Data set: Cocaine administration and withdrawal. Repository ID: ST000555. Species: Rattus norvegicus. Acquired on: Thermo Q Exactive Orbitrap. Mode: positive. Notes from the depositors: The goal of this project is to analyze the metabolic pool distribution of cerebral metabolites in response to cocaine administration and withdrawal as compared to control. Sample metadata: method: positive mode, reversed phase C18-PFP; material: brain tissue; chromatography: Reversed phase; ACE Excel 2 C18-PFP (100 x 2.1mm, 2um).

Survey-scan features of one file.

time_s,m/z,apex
317,387.3,3.5e4
317,684.7,3.4e4
317,494.6,3.3e4
317,500.1,3.2e4
317,338.1,5.1e4
317,282.7,4.3e4
317,103.2,4.2e4
317,612.6,3.8e4
317,505.9,3.6e4
317,893.3,3.4e4
317,495.1,3.3e4
318,399.3,6.7e4
318,538.3,5.6e4
318,595.5,3.5e4
318,603.5,3.5e4
318,421.3,3.4e4
318,617.7,3.4e4
318,485.2,3.3e4
318,101.2,1.2e5
318,200.2,8.7e4
318,274.2,4.7e4
318,512.5,4.2e4
318,595.2,3.8e4
318,268.6,4.9e4
318,269.4,4.6e4
318,264.1,4.4e4
318,374.1,4.4e4
318,594.3,4.3e4
318,587.5,4.2e4
318,187.0,4.1e4
318,88.2,4.1e4
318,539.2,3.7e4
318,239.2,3.7e4
318,467.4,3.6e4
318,348.2,3.6e4
318,95.6,3.4e4
318,466.4,3.4e4
318,599.5,3.4e4
318,504.6,3.4e4
318,634.4,3.2e4
319,340.2,1.3e5
319,345.3,6.8e4
319,522.7,6.5e4
319,619.5,4.0e4
319,310.2,4.5e4
319,308.2,3.7e4
320,371.1,3.9e4
320,474.1,3.7e4
320,390.2,3.3e4
320,402.4,3.2e4
320,273.2,6.6e4
320,905.1,3.8e4
320,903.9,3.7e4
321,257.1,1.0e5
321,906.0,6.7e4
321,420.1,6.2e4
321,403.1,6.0e4
321,609.4,4.6e4
321,911.4,4.3e4
321,396.3,4.2e4
321,907.9,4.1e4
321,606.4,3.8e4
321,586.3,3.8e4
321,234.1,3.7e4
321,651.5,3.6e4
321,419.2,3.5e4
321,620.6,3.1e4
321,293.2,4.5e4
321,357.3,3.5e4
322,550.8,1.2e5
322,316.1,7.5e4
322,662.3,6.4e4
322,462.2,4.4e4
322,579.4,3.3e4
322,607.7,3.2e4
322,485.9,3.2e4
322,684.3,3.2e4
322,312.3,8.6e4
322,295.3,5.8e4
322,317.3,5.6e4
322,309.3,5.1e4
322,356.2,4.5e4
322,576.5,3.6e4
322,639.4,3.2e4
322,488.2,6.1e4
322,444.4,6.0e4
322,400.3,5.6e4
322,405.3,5.3e4
322,638.5,4.8e4
322,577.4,3.3e4
323,564.3,1.1e5
323,637.5,6.7e4
323,659.4,4.3e4
323,237.2,4.3e4
323,214.3,3.9e4
323,492.2,1.2e5
323,245.1,4.1e4
323,726.2,3.3e4
324,522.2,1.5e5
324,244.2,9.6e4
324,289.0,9.2e4
324,342.2,8.0e4
324,534.2,7.8e4
324,464.1,6.9e4
324,497.2,6.7e4
324,505.9,6.2e4
324,537.5,5.8e4
324,549.3,5.7e4
324,535.3,5.2e4
324,908.1,3.9e4
324,932.2,3.1e4
324,476.3,9.1e4
324,266.2,6.9e4
324,491.4,4.0e4
324,541.2,3.7e4
324,540.3,3.5e4
324,236.2,3.3e4
324,347.5,3.3e4
324,518.4,8.8e4
324,533.5,6.3e4
324,498.3,6.0e4
324,536.2,5.8e4
324,271.3,5.8e4
324,614.2,4.0e4
324,345.6,3.3e4
324,357.0,3.2e4
325,790.2,7.1e4
325,367.5,5.7e4
325,602.5,4.6e4
325,606.0,3.2e4
325,373.4,1.3e5
325,302.1,5.8e4
325,733.7,3.6e4
325,490.5,3.4e4
326,516.3,1.0e5
326,474.3,8.6e4
326,300.2,5.8e4
326,664.3,5.8e4
326,274.7,4.5e4
326,690.5,4.2e4
326,529.0,3.9e4
326,728.5,3.3e4
326,316.1,1.2e5
326,317.3,8.8e4
326,283.1,7.7e4
326,323.4,6.0e4
326,282.4,5.4e4
326,600.4,5.2e4
326,613.4,3.9e4
326,621.7,3.6e4
326,684.5,3.5e4
326,640.2,1.2e5
326,766.5,4.4e4
326,746.6,4.3e4
326,586.2,3.7e4
326,762.4,3.4e4
326,810.5,3.2e4
326,718.6,3.2e4
327,634.3,9.4e4
327,678.4,7.7e4
327,551.5,5.6e4
327,654.2,5.5e4
327,393.5,5.1e4
327,596.4,5.0e4
327,722.5,5.0e4
327,630.4,3.5e4
327,590.4,1.0e5
327,639.5,5.1e4
327,811.6,4.7e4
327,344.2,4.2e4
327,454.3,4.1e4
327,268.4,4.0e4
327,379.3,3.9e4
327,445.2,3.6e4
327,464.7,3.2e4
327,680.4,3.2e4
327,643.4,3.2e4
328,414.3,7.6e4
328,419.4,5.3e4
328,415.3,4.2e4
328,593.6,3.6e4
328,582.1,3.3e4
328,538.0,3.3e4
328,542.4,1.1e5
328,458.3,9.3e4
328,463.4,6.9e4
328,689.4,6.6e4
328,774.7,3.4e4
328,336.4,3.4e4
329,774.3,1.4e5
329,377.3,1.2e5
329,500.3,1.1e5
329,954.9,5.2e4
329,773.1,4.4e4
329,469.5,3.9e4
329,273.2,1.0e5
329,280.4,7.3e4
329,605.5,7.2e4
329,606.3,7.2e4
329,620.2,7.0e4
